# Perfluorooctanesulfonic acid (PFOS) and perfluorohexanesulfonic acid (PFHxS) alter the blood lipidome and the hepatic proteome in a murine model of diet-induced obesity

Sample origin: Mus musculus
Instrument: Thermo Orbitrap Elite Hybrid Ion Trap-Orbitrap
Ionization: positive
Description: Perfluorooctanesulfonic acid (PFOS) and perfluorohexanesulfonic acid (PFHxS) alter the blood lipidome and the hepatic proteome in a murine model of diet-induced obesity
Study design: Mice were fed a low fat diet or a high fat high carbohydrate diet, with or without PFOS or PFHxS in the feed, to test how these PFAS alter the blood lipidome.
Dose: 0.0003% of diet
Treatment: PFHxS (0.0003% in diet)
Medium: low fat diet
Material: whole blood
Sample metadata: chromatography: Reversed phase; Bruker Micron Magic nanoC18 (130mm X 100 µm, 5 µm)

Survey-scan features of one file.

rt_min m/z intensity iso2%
43.64 355.587 1.3e3 -
43.64 857.184 1.2e3 -
43.64 453.218 1.2e3 -
43.64 365.320 1.1e3 -
43.64 562.143 1.1e3 -
43.64 384.335 1.1e3 -
43.64 354.577 1.0e3 -
43.64 391.110 8.7e2 -
43.64 545.402 6.8e2 -
43.70 355.430 1.4e3 -
43.70 355.571 1.3e3 -
43.70 362.341 1.2e3 -
43.70 576.159 1.1e3 -
43.70 1095.257 9.3e2 -
43.70 861.162 7.5e2 -
43.70 355.740 6.9e2 -
43.76 453.140 2.8e3 -
43.76 355.489 1.8e3 -
43.76 354.683 1.3e3 -
43.76 355.646 7.9e2 -
43.76 677.176 7.8e2 -
43.76 355.653 7.2e2 -
43.80 639.627 8.3e3 -
43.80 354.725 1.4e3 -
43.80 355.421 1.3e3 -
43.80 355.576 1.0e3 -
43.80 782.566 8.5e2 -
43.80 385.960 6.6e2 -
43.80 694.116 6.5e2 -
43.80 719.577 6.2e2 -
43.85 370.355 2.1e3 -
43.85 354.610 1.5e3 -
43.85 577.089 9.9e2 -
43.85 354.337 9.7e2 -
43.85 551.503 8.7e2 -
43.85 354.347 7.8e2 -
43.85 754.574 7.3e2 -
43.85 950.219 7.1e2 -
43.85 1149.324 6.8e2 -
43.85 1001.287 6.6e2 -
43.88 593.156 3.0e3 -
43.88 355.531 2.2e3 -
43.88 703.574 8.0e2 -
43.88 384.987 7.9e2 -
43.91 766.156 6.4e3 -
43.91 355.475 1.8e3 -
43.91 385.235 1.2e3 -
43.91 354.593 1.1e3 -
43.91 411.096 9.2e2 -
43.91 854.248 8.4e2 -
43.91 754.174 8.4e2 -
43.91 513.143 7.4e2 -
43.91 757.026 6.2e2 -
43.93 521.117 8.7e3 26
43.93 859.202 2.2e3 -
43.93 434.087 2.0e3 -
43.93 355.412 1.5e3 -
43.93 769.152 1.4e3 -
43.93 355.381 1.1e3 -
43.93 987.211 7.2e2 -
43.93 1007.241 6.8e2 -
43.93 471.365 6.3e2 -
43.97 483.133 6.3e3 25
43.97 417.040 5.8e3 -
43.97 619.134 1.1e3 -
43.97 354.784 1.0e3 -
43.97 788.605 8.5e2 -
43.97 354.477 7.0e2 -
43.97 784.186 6.9e2 -
43.97 733.557 6.7e2 -
44.00 355.435 1.5e3 -
44.00 860.164 9.2e2 -
44.00 647.182 8.5e2 -
44.03 801.160 9.4e2 -
44.03 685.005 7.0e2 -
44.03 355.574 6.0e2 -
44.07 354.692 1.4e3 -
44.07 355.563 1.3e3 -
44.07 354.655 1.2e3 -
44.07 361.031 9.0e2 -
44.17 447.099 1.7e3 -
44.17 354.688 1.6e3 -
44.17 355.453 1.6e3 -
44.17 355.513 1.5e3 -
44.17 753.173 1.3e3 -
44.17 354.542 1.3e3 -
44.17 355.321 1.2e3 -
44.17 821.208 8.8e2 -
44.17 535.005 7.4e2 -
44.17 778.230 6.6e2 -
44.17 617.117 6.5e2 -
44.17 385.177 6.4e2 -
44.20 593.597 1.3e3 -
44.20 411.133 1.2e3 -
44.20 859.164 1.1e3 -
44.20 433.065 9.6e2 -
44.20 858.184 9.4e2 -
44.20 785.129 9.2e2 -
44.20 877.179 8.8e2 -
44.20 604.158 7.9e2 -
44.20 777.232 7.9e2 -
44.20 803.159 7.6e2 -
44.20 449.121 7.6e2 -
44.20 414.064 6.7e2 -
44.20 640.071 6.0e2 -
44.22 850.250 5.5e3 61
44.22 397.274 4.5e3 -
44.22 355.482 2.0e3 -
44.22 355.347 1.8e3 -
44.22 354.660 1.6e3 -
44.22 355.404 1.6e3 -
44.22 354.707 1.5e3 -
44.22 354.795 1.3e3 -
44.22 355.438 1.3e3 -
44.22 354.585 1.2e3 -
44.22 1228.298 1.0e3 -
44.22 1097.257 7.9e2 -
44.22 508.103 7.8e2 -
44.22 355.701 7.1e2 -
44.22 354.347 6.2e2 -
44.26 355.425 1.4e3 -
44.26 354.641 1.4e3 -
44.26 355.631 8.4e2 -
44.29 355.334 2.2e3 -
44.29 355.598 1.7e3 -
44.29 545.402 1.1e3 -
44.29 501.375 1.1e3 -
44.29 356.334 9.3e2 -
44.29 413.324 8.9e2 -
44.29 355.674 8.7e2 -
44.29 354.476 8.1e2 -
44.29 1099.234 5.9e2 -
44.34 363.250 6.6e3 -
44.34 355.369 1.5e3 -
44.34 457.349 1.3e3 -
44.34 355.623 1.1e3 -
44.34 1192.303 8.0e2 -
44.37 354.192 3.1e3 -
44.37 355.465 2.1e3 -
44.37 355.448 1.8e3 -
44.37 354.671 1.4e3 -
44.37 354.764 1.3e3 -
44.39 354.713 1.9e3 -
44.39 354.572 1.8e3 -
44.39 355.443 1.7e3 -
44.39 355.426 1.7e3 -
44.39 354.684 1.4e3 -
44.39 354.578 1.3e3 -
44.39 354.520 9.4e2 -
44.39 356.601 8.2e2 -
44.39 355.616 7.5e2 -
44.39 356.447 7.2e2 -
44.39 357.335 6.0e2 -
44.41 355.376 1.7e3 -
44.41 355.542 1.2e3 -
44.43 354.608 2.2e3 -
44.43 354.741 2.0e3 -
44.43 355.399 1.9e3 -
44.46 579.123 8.3e3 15
44.46 389.112 6.2e3 23
44.46 449.113 5.2e3 -
44.46 360.066 4.5e3 -
44.46 355.526 2.9e3 -
44.46 354.638 2.6e3 -
44.46 354.756 2.6e3 -
44.46 361.060 2.3e3 -
44.46 354.784 2.3e3 -
44.46 355.499 2.2e3 -
44.46 354.543 2.0e3 -
44.46 355.353 2.0e3 -
44.46 354.612 2.0e3 -
44.46 355.506 2.0e3 -
44.46 355.494 1.9e3 -
44.46 355.572 1.8e3 -
44.46 354.645 1.8e3 -
44.46 354.686 1.7e3 -
44.46 355.456 1.7e3 -
44.46 355.359 1.5e3 -
44.46 354.534 1.4e3 -
44.46 355.606 1.3e3 -
44.46 354.745 1.2e3 -
44.46 355.759 1.2e3 -
44.46 354.567 1.1e3 -
44.46 355.647 1.1e3 -
44.46 354.556 9.1e2 -
44.46 354.527 8.7e2 -
44.49 354.701 1.9e3 -
44.49 355.380 1.8e3 -
44.49 649.122 1.8e3 -
44.49 355.364 1.6e3 -
44.49 354.778 1.2e3 -
44.49 356.536 8.4e2 -
44.54 354.192 4.0e3 -
44.54 355.433 1.3e3 -
44.54 354.680 1.2e3 -
44.54 799.540 8.1e2 -
44.59 858.204 6.0e3 -
44.59 354.807 3.8e3 -
44.59 732.552 3.5e3 -
44.59 551.520 2.9e3 -
